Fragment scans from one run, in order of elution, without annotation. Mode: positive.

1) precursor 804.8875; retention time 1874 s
[272.294,2];
[282.315,4];
[296.331,9];
[300.325,39];
[301.329,1];
[328.356,2];
[786.878,4];
[804.888,100]

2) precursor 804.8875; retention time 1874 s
[282.255,7];
[296.293,14];
[300.292,100];
[786.994,87];
[788.000,9]

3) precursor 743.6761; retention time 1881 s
[667.659,74];
[674.377,12];
[675.470,4];
[685.041,8];
[685.724,100];
[686.924,2];
[707.413,2];
[724.977,3];
[725.679,12];
[726.670,3]

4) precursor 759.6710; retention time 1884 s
[665.660,31];
[683.653,43];
[701.669,100];
[702.415,4];
[741.820,1]

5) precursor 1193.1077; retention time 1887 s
[910.917,9];
[936.859,11];
[1133.024,8];
[1135.187,7];
[1147.579,5];
[1157.123,9];
[1161.191,11];
[1175.028,100];
[1176.001,22];
[1183.882,8]

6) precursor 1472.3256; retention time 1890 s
[109.882,75];
[158.920,74];
[312.855,86];
[340.339,76];
[509.116,76];
[586.955,78];
[657.810,85];
[799.427,84];
[857.705,88];
[1367.147,100]

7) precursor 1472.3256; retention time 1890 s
[1217.100,16];
[1312.110,13];
[1313.051,12];
[1413.263,16];
[1415.203,27];
[1429.485,15];
[1438.040,14];
[1454.668,94];
[1455.461,100];
[1456.138,47]

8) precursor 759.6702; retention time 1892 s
[665.621,31];
[683.653,42];
[701.622,100];
[702.693,1];
[741.867,1]

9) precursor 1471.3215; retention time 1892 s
[889.851,9];
[1057.587,10];
[1071.869,9];
[1410.682,13];
[1412.664,10];
[1431.121,11];
[1436.524,14];
[1452.721,9];
[1454.202,100];
[1455.230,20]

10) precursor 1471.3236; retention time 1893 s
[1200.099,17];
[1321.065,18];
[1377.535,20];
[1402.646,21];
[1413.178,18];
[1427.485,23];
[1439.159,16];
[1453.344,100];
[1454.182,83];
[1462.737,44]

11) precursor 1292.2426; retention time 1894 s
[553.585,20];
[627.653,18];
[645.753,20];
[701.688,33];
[719.673,32];
[737.686,53];
[1200.279,20];
[1218.193,36];
[1256.270,24];
[1274.221,100]

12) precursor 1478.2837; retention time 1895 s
[1475.807,1];
[1475.974,1];
[1476.148,1];
[1476.318,1];
[1476.486,1];
[1476.660,1];
[1478.281,100]

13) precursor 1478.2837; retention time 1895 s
[1477.538,100];
[1478.297,56]

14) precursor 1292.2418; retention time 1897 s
[702.727,13];
[703.735,13];
[720.716,14];
[737.724,13];
[738.721,27];
[739.760,21];
[1202.339,21];
[1220.437,25];
[1258.369,27];
[1276.323,100]

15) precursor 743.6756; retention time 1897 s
[473.324,1];
[667.629,73];
[674.368,8];
[675.399,3];
[685.578,100];
[686.309,3];
[707.659,1];
[724.884,4];
[725.655,9];
[726.495,3]

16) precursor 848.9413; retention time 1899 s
[534.597,1];
[535.600,3];
[536.604,1];
[590.659,2];
[591.663,6];
[592.667,3];
[829.929,4];
[830.933,4];
[831.932,1];
[848.941,100]

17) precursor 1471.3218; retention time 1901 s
[911.798,49];
[1198.962,41];
[1269.275,35];
[1405.669,57];
[1411.633,42];
[1418.390,36];
[1428.596,44];
[1436.549,39];
[1454.933,100];
[1462.447,34]

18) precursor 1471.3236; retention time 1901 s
[666.259,78];
[790.855,73];
[871.929,51];
[1131.456,44];
[1142.164,61];
[1146.376,44];
[1186.201,57];
[1229.126,87];
[1412.850,100];
[1453.463,56]

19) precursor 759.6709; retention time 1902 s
[664.953,2];
[665.647,27];
[683.642,42];
[684.295,1];
[701.634,100];
[702.805,2]

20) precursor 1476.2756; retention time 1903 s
[1475.143,1];
[1475.293,1];
[1475.471,1];
[1475.623,1];
[1475.817,1];
[1476.274,100]

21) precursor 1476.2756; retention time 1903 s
[1476.523,100]

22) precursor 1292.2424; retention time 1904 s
[553.579,24];
[627.703,22];
[645.612,25];
[683.733,19];
[701.700,27];
[719.691,33];
[737.676,55];
[1218.204,30];
[1256.239,22];
[1274.232,100]

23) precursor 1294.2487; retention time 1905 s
[702.686,14];
[720.722,10];
[737.726,13];
[738.760,20];
[739.767,13];
[1202.335,18];
[1220.361,27];
[1258.371,28];
[1276.299,100];
[1294.245,42]

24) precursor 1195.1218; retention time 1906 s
[914.837,13];
[924.904,16];
[1041.022,10];
[1135.070,12];
[1149.117,14];
[1153.444,10];
[1159.427,10];
[1176.453,10];
[1177.262,100];
[1178.248,65]

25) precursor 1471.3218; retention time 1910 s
[931.203,51];
[1044.827,60];
[1299.854,53];
[1409.534,53];
[1414.012,59];
[1426.541,46];
[1453.728,96];
[1454.692,100];
[1455.409,74];
[1463.474,87]

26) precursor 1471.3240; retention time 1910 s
[1193.377,11];
[1297.054,8];
[1343.425,8];
[1390.355,8];
[1411.572,12];
[1439.466,10];
[1452.428,12];
[1453.379,22];
[1454.277,15];
[1471.343,100]

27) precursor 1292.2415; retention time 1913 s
[553.567,20];
[609.613,17];
[645.720,23];
[701.703,25];
[719.733,26];
[737.697,43];
[1218.214,34];
[1256.243,30];
[1274.243,100];
[1292.247,79]

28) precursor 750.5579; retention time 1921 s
[109.101,56];
[175.146,26];
[184.073,25];
[210.064,62];
[344.403,26];
[482.366,42];
[495.260,31];
[551.325,100];
[607.389,43];
[720.011,35]

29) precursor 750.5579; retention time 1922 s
[607.665,12];
[663.514,40];
[681.407,18];
[692.633,15];
[706.657,12];
[714.679,13];
[731.893,36];
[732.630,100];
[733.668,30];
[740.833,11]

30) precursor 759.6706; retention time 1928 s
[95.085,4];
[102.127,5];
[127.893,4];
[184.071,5];
[355.292,5];
[384.326,100];
[401.352,76];
[665.594,26];
[674.529,4];
[724.246,5]

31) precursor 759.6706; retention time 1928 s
[665.691,29];
[683.673,43];
[684.341,2];
[701.663,100];
[702.659,1];
[741.542,1]

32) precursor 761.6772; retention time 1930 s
[665.641,2];
[666.777,9];
[667.711,31];
[684.799,15];
[685.713,41];
[701.716,4];
[702.819,36];
[703.691,100];
[704.468,2];
[743.642,8]

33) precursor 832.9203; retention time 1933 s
[272.294,5];
[282.315,2];
[296.330,5];
[300.325,20];
[324.362,2];
[328.357,8];
[352.393,1];
[356.388,5];
[814.909,3];
[832.920,100]

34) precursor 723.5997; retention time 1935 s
[647.687,3];
[655.427,3];
[665.758,100];
[666.726,2];
[667.408,2];
[704.939,3];
[705.695,18];
[706.588,28]

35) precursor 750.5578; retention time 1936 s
[464.547,15];
[520.569,38];
[663.409,75];
[681.402,20];
[682.231,14];
[692.612,15];
[714.663,16];
[731.695,28];
[732.610,100];
[733.514,31]

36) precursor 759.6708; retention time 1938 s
[665.676,27];
[683.645,41];
[701.639,100];
[702.392,5]

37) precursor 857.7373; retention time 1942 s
[151.075,13];
[165.091,100];
[175.075,28];
[177.091,15];
[179.106,43];
[189.091,9];
[205.122,8];
[441.372,56];
[443.387,17];
[591.439,12]

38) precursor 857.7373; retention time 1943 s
[415.387,4];
[417.363,3];
[429.400,3];
[441.393,100];
[442.065,3];
[443.407,20];
[579.511,3];
[591.459,78];
[593.600,11];
[839.770,8]

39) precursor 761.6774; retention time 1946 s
[184.073,34];
[384.326,12];
[385.328,25];
[386.332,15];
[401.350,21];
[402.355,42];
[403.359,24];
[495.344,20];
[667.602,76];
[761.677,100]

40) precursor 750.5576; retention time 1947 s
[492.589,20];
[493.600,51];
[549.625,19];
[663.540,67];
[682.394,23];
[692.582,18];
[706.507,22];
[731.993,100];
[732.725,81];
[733.423,31]

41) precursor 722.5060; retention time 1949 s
[291.202,3];
[335.232,2];
[579.422,2];
[654.425,3];
[661.546,3];
[663.714,5];
[664.745,5];
[703.791,4];
[704.844,17];
[705.590,100]

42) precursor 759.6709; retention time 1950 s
[143.850,3];
[384.326,100];
[401.352,77];
[433.419,3];
[481.427,4];
[498.351,3];
[552.192,3];
[634.301,3];
[665.595,25]

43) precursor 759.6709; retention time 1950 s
[665.071,2];
[665.694,30];
[683.694,45];
[701.668,100];
[702.621,2];
[741.619,1]

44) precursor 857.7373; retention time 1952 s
[151.075,14];
[165.091,100];
[175.075,25];
[177.091,13];
[179.106,42];
[189.091,8];
[205.122,8];
[441.372,58];
[443.387,18];
[591.439,12]

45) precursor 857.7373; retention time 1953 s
[179.039,2];
[415.425,3];
[417.373,3];
[429.431,4];
[441.356,100];
[443.408,19];
[579.585,2];
[591.442,78];
[593.497,11];
[839.965,5]

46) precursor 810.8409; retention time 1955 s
[809.854,1];
[810.335,1];
[810.404,1];
[810.479,1];
[810.539,1];
[810.841,100];
[811.135,1];
[811.206,1];
[811.274,1]

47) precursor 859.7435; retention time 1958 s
[151.075,13];
[165.091,100];
[166.094,37];
[175.075,26];
[177.091,13];
[179.106,39];
[180.109,18];
[441.371,18];
[442.375,40];
[443.380,27]

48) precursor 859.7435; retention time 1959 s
[441.433,52];
[442.406,100];
[443.405,70];
[444.405,23];
[445.411,12];
[591.487,20];
[592.517,73];
[593.489,80];
[595.522,12];
[841.840,34]

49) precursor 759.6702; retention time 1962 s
[665.637,31];
[683.661,42];
[684.682,1];
[701.638,100];
[702.413,3];
[741.599,1]

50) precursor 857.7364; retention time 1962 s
[151.075,17];
[165.091,100];
[175.075,30];
[177.091,15];
[179.106,44];
[189.091,11];
[205.122,7];
[441.372,54];
[443.387,16];
[591.439,13]

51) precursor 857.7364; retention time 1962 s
[179.030,3];
[415.408,3];
[417.421,3];
[429.429,4];
[441.369,100];
[443.422,19];
[579.610,3];
[591.454,80];
[593.511,8];
[839.753,7]

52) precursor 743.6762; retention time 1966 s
[473.378,1];
[667.667,69];
[668.370,2];
[674.382,11];
[675.486,3];
[685.667,100];
[686.766,2];
[724.827,2];
[725.640,10];
[726.508,2]

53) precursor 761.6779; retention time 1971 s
[184.073,26];
[385.329,24];
[386.330,15];
[401.352,14];
[402.355,35];
[403.358,19];
[495.345,20];
[666.591,8];
[667.602,49];
[761.680,100]

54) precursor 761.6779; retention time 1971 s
[666.736,6];
[667.683,26];
[684.761,9];
[685.739,42];
[702.124,3];
[702.866,27];
[703.696,100];
[704.427,3];
[743.671,8];
[744.631,3]

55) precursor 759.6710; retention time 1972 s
[184.073,6];
[267.330,3];
[346.773,4];
[355.297,6];
[384.325,100];
[401.352,87];
[412.974,4];
[492.240,4];
[657.696,3];
[665.596,23]

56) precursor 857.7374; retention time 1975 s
[151.075,14];
[165.091,100];
[175.075,29];
[177.091,16];
[179.106,42];
[189.091,10];
[219.138,8];
[441.372,48];
[443.388,16];
[591.440,12]

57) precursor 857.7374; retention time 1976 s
[189.059,3];
[415.397,4];
[429.359,5];
[441.345,100];
[443.389,21];
[577.477,3];
[591.425,84];
[593.451,12];
[633.442,3];
[839.695,8]

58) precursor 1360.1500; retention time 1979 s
[591.329,8];
[855.747,63];
[856.869,9];
[857.794,100];
[873.799,43];
[1299.941,11];
[1301.595,10];
[1302.327,44];
[1341.476,14];
[1342.225,38]

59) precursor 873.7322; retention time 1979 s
[439.341,13];
[441.338,19];
[457.403,7];
[589.447,9];
[591.487,34];
[606.972,9];
[607.583,33];
[805.393,23];
[855.669,100];
[856.950,58]

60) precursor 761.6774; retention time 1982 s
[666.820,9];
[667.698,28];
[684.805,12];
[685.711,41];
[692.274,3];
[701.764,2];
[702.852,31];
[703.673,100];
[704.423,3];
[743.592,9]

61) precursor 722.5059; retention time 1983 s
[291.188,3];
[335.237,3];
[617.435,2];
[654.437,4];
[661.577,3];
[663.670,5];
[664.680,5];
[703.891,5];
[704.920,17];
[705.583,100]

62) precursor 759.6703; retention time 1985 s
[665.635,33];
[683.693,42];
[701.659,100];
[702.332,3]

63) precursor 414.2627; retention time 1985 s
[109.061,4];
[215.963,26];
[217.020,3];
[255.175,3];
[311.346,2];
[357.085,3];
[358.198,2];
[395.357,32];
[396.275,100];
[397.246,49]

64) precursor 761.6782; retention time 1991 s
[184.073,54];
[384.329,19];
[385.329,43];
[386.330,29];
[401.352,17];
[402.354,52];
[403.359,35];
[495.348,15];
[667.603,81];
[761.683,100]

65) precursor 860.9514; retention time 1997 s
[282.315,2];
[296.331,5];
[300.325,22];
[301.329,1];
[328.357,2];
[338.378,1];
[352.394,3];
[356.388,11];
[842.940,3];
[860.950,100]

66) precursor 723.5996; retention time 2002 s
[647.698,3];
[655.504,1];
[664.778,2];
[665.742,100];
[666.626,2];
[667.555,2];
[704.861,2];
[705.603,10];
[706.547,27]

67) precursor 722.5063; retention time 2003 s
[291.212,4];
[335.197,2];
[617.484,2];
[654.395,5];
[661.521,2];
[663.711,4];
[664.666,4];
[703.858,5];
[704.801,14];
[705.542,100]

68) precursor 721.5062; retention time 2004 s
[581.249,51];
[597.233,17];
[619.339,47];
[637.464,21];
[653.398,100];
[663.707,70];
[665.425,37];
[702.839,23];
[703.539,84];
[704.451,15]

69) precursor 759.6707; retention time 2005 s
[665.606,32];
[683.608,40];
[684.224,1];
[701.587,100];
[702.318,3]

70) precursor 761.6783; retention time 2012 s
[666.666,6];
[667.668,28];
[684.719,9];
[685.672,40];
[692.452,2];
[702.681,22];
[703.628,100];
[704.362,4];
[743.418,10];
[744.493,2]

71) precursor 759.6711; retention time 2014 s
[665.627,29];
[683.630,42];
[701.621,100];
[702.319,4]

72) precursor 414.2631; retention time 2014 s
[216.086,15];
[217.148,2];
[255.161,2];
[283.263,2];
[297.260,3];
[354.862,2];
[395.365,20];
[396.250,74];
[397.262,33];
[414.265,100]

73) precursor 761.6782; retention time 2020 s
[184.073,56];
[270.315,22];
[384.324,29];
[385.329,45];
[386.331,34];
[401.353,34];
[402.354,62];
[403.359,36];
[667.602,98];
[761.679,100]

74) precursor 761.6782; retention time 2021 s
[666.698,7];
[667.684,30];
[684.693,7];
[685.657,44];
[701.817,3];
[702.835,29];
[703.669,100];
[704.306,4];
[743.557,8];
[744.512,2]

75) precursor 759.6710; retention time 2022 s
[124.953,4];
[184.074,4];
[355.300,5];
[367.297,5];
[384.325,100];
[401.351,76];
[415.699,4];
[537.626,4];
[552.331,4];
[665.597,23]

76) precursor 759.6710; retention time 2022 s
[665.673,28];
[683.676,42];
[701.646,100];
[702.849,1];
[741.548,1]

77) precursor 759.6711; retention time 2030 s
[126.140,3];
[355.301,4];
[364.172,3];
[384.325,100];
[401.352,69];
[448.142,4];
[558.116,3];
[665.598,25];
[674.580,3];
[707.681,3]

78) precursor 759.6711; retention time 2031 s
[665.653,31];
[683.631,44];
[701.643,100];
[702.342,3];
[741.437,1]

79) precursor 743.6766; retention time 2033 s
[221.048,32];
[237.043,22];
[239.059,15];
[384.326,63];
[386.341,78];
[401.352,27];
[403.366,29];
[605.235,100];
[606.239,16];
[674.303,68]

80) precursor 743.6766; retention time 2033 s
[473.300,1];
[667.633,73];
[674.327,11];
[675.454,3];
[683.541,1];
[685.630,100];
[686.585,3];
[724.741,1];
[725.565,7];
[726.494,3]

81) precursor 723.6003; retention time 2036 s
[647.753,3];
[655.470,2];
[663.741,1];
[665.713,100];
[666.504,2];
[704.940,2];
[705.604,9];
[706.543,25]

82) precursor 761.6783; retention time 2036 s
[666.681,7];
[667.687,29];
[684.806,9];
[685.701,38];
[692.384,2];
[702.648,22];
[703.644,100];
[704.368,5];
[743.417,7];
[744.539,2]

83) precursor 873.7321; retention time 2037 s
[589.569,6];
[607.502,35];
[719.360,10];
[737.218,7];
[787.335,9];
[805.440,30];
[837.474,8];
[855.016,8];
[855.742,100];
[856.719,20]

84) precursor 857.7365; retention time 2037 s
[151.075,14];
[165.091,100];
[175.075,27];
[177.091,13];
[179.106,41];
[325.143,15];
[441.372,52];
[443.387,14];
[590.428,20];
[591.434,31]

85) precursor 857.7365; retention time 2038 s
[441.396,97];
[443.389,22];
[579.503,5];
[590.504,19];
[591.494,100];
[593.518,12];
[821.684,5];
[829.831,6];
[839.632,27];
[840.489,7]

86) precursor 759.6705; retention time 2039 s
[665.080,2];
[665.712,27];
[683.681,45];
[701.670,100];
[702.530,4]

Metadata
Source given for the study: soil microbial community
Acquired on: LTQ Orbitrap Velos Pro
Sample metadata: method: LC-MS/MS positive mode, reversed-phase lipidomics; treatment: dry soil, no rewetting; material: arid grassland soil; time: 0 min after wet-up
Project: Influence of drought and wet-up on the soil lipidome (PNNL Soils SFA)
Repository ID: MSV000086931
